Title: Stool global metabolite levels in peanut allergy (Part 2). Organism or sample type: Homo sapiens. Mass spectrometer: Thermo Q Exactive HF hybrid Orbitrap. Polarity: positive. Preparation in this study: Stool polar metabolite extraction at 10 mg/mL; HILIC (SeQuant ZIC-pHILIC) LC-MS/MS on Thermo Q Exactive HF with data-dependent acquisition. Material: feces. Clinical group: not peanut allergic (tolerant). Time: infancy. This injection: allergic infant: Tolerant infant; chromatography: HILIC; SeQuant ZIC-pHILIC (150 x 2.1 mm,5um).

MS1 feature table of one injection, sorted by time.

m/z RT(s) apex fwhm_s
180.1021 211 5.4e5 12
414.2831 211 4.1e5 14
170.1178 211 3.9e5 11
389.2677 211 3.6e5 11
428.3029 211 3.1e5 14
142.1230 211 2.9e5 7
159.1131 211 2.9e5 10
353.2489 211 2.6e5 9
285.1807 211 2.2e5 9
490.2867 211 1.9e5 9
318.1799 211 1.8e5 10
371.2599 211 1.7e5 14
275.1378 211 1.7e5 16
251.1636 211 1.6e5 20
336.1905 211 1.5e5 12
304.2132 211 1.4e5 14
275.1399 211 1.3e5 13
400.2682 211 1.3e5 17
410.2881 211 1.3e5 18
290.1956 211 1.1e5 45
366.2023 211 1.0e5 14
274.1648 211 1.0e5 35
199.1442 211 1.0e5 12
456.3346 211 9.7e4 12
342.2381 211 8.7e4 12
215.1393 211 8.1e4 36
639.4613 212 5.7e5 9
362.2520 212 5.7e5 12
362.2549 212 5.3e5 12
414.2864 212 4.8e5 12
332.2185 212 4.2e5 13
607.3134 212 3.9e5 7
293.2109 212 3.7e5 14
456.3662 212 3.5e5 17
391.2821 212 3.1e5 16
166.0502 212 2.9e5 13
262.1655 212 2.9e5 12
327.2177 212 2.8e5 28
364.2686 212 2.6e5 9
328.2212 212 2.6e5 11
328.2467 212 2.6e5 14
289.1754 212 2.5e5 14
371.2566 212 2.4e5 11
340.1198 212 2.2e5 11
353.2456 212 2.2e5 14
542.2907 212 2.0e5 7
275.1592 212 1.9e5 22
255.1593 212 1.9e5 12
815.5699 212 1.9e5 7
415.2040 212 1.8e5 14
276.1796 212 1.8e5 14
356.2433 212 1.7e5 11
432.2408 212 1.7e5 16
183.1020 212 1.7e5 28
358.2567 212 1.7e5 7
288.1816 212 1.7e5 14
346.2346 212 1.6e5 16
338.2314 212 1.6e5 7
273.1685 212 1.4e5 12
864.6567 212 1.4e5 7
430.3152 212 1.4e5 11
304.2111 212 1.3e5 20
398.2901 212 1.2e5 5
184.1055 212 1.2e5 13
356.1132 212 1.2e5 13
412.3034 212 1.1e5 11
258.1337 212 1.1e5 17
290.1972 212 1.1e5 19
234.1699 212 1.1e5 9
204.1595 212 1.1e5 19
188.1748 212 1.0e5 9
153.1276 212 8.8e4 17
425.2897 212 8.8e4 11
247.1538 212 8.3e4 21
118.0866 214 5.3e5 30
456.3699 214 4.0e5 17
391.2860 214 3.8e5 11
201.1124 214 2.9e5 11
337.1768 214 2.7e5 11
444.2936 214 2.7e5 9
434.2566 214 2.6e5 7
360.1921 214 2.6e5 9
444.2976 214 2.4e5 9
609.3271 214 2.4e5 9
185.1177 214 2.3e5 49
244.1542 214 2.3e5 41
245.1500 214 2.2e5 11
511.2807 214 2.1e5 17
72.0815 214 2.1e5 11
292.2128 214 2.0e5 9
423.2763 214 2.0e5 6
245.1383 214 2.0e5 11
240.1224 214 1.9e5 19
328.2242 214 1.9e5 9
321.1450 214 1.8e5 13
402.2835 214 1.8e5 11
224.1286 214 1.7e5 13
199.0966 214 1.6e5 23
408.2815 214 1.6e5 17
390.2838 214 1.5e5 13
431.2762 214 1.5e5 20
325.2023 214 1.5e5 19
440.2985 214 1.5e5 13
416.2995 214 1.4e5 12
304.1652 214 1.4e5 16
275.1847 214 1.2e5 5
400.1798 214 1.1e5 11
200.1286 214 1.1e5 12
457.3691 214 1.1e5 17
314.2688 214 1.0e5 12
199.1079 214 1.0e5 15
405.2622 214 1.0e5 19
347.2427 214 1.0e5 24
259.1530 214 9.0e4 23
271.1646 214 9.0e4 9
225.1123 214 8.8e4 26
257.1490 214 8.4e4 12
227.1279 216 4.3e5 24
639.4545 216 3.6e5 9
513.2974 216 3.5e5 14
470.2630 216 2.8e5 11
203.1280 216 2.6e5 18
307.1644 216 2.2e5 9
158.0815 216 2.1e5 29
216.1231 216 2.0e5 20
260.1489 216 1.6e5 14
266.1379 216 1.6e5 11
334.1666 216 1.4e5 11
271.0755 216 1.3e5 14
288.1792 216 1.2e5 32
225.1237 216 1.1e5 16
839.5629 216 1.1e5 16
196.1164 216 1.1e5 9
188.0741 216 1.0e5 15
198.1124 216 1.0e5 16
238.0922 216 9.8e4 13
358.2074 216 9.3e4 10
271.1535 216 8.8e4 14
204.1233 218 4.7e5 23
637.4447 218 3.3e5 12
168.1022 218 3.2e5 15
244.1552 218 2.3e5 8
511.2870 218 1.8e5 16
330.2261 218 1.6e5 7
134.0637 218 1.3e5 10
110.0605 218 1.0e5 8
329.1491 218 9.7e4 11
192.1598 220 2.6e5 19
258.1497 220 2.3e5 18
213.1235 220 2.2e5 14
307.1664 220 1.4e5 9
236.1845 220 1.2e5 21
139.0181 220 1.2e5 20
292.1741 220 1.1e5 18
142.1230 220 1.1e5 15
253.1263 220 9.6e4 22
186.1127 222 4.8e5 25
637.4395 222 3.0e5 30
182.0815 222 2.1e5 24
258.1481 222 2.0e5 17
136.0217 222 1.6e5 17
224.0046 222 1.6e5 16
240.1237 222 1.5e5 13
214.0907 222 1.5e5 22
261.1223 222 1.2e5 24
245.1506 222 1.2e5 17
262.1657 222 9.9e4 16
311.2230 222 9.8e4 10
164.0670 222 9.3e4 17
302.1008 222 8.9e4 21
190.0864 222 8.5e4 18
145.1338 222 8.4e4 15
117.1025 223 2.2e5 15
146.0604 223 2.2e5 13
323.1586 223 2.0e5 33
249.1254 223 1.7e5 26
236.1838 223 1.3e5 46
330.2287 223 1.1e5 18
400.1429 223 1.0e5 20
171.1019 223 1.0e5 20
114.1136 223 9.8e4 4
126.0918 223 8.9e4 20
134.0638 223 8.1e4 11
116.0709 225 2.6e5 33
117.1028 225 2.0e5 10
72.0815 225 1.9e5 23
148.0394 225 1.5e5 19
302.1971 225 1.2e5 6
143.1070 225 1.1e5 50
178.0864 225 1.0e5 17
144.1023 225 9.3e4 22
281.1811 225 8.8e4 32
197.0810 226 3.5e5 15
165.0662 226 3.1e5 13
257.1729 226 2.7e5 7
236.0910 226 1.5e5 24
368.1177 226 1.4e5 24
136.0760 226 1.1e5 15
180.1596 226 9.8e4 32
215.1754 226 9.5e4 29
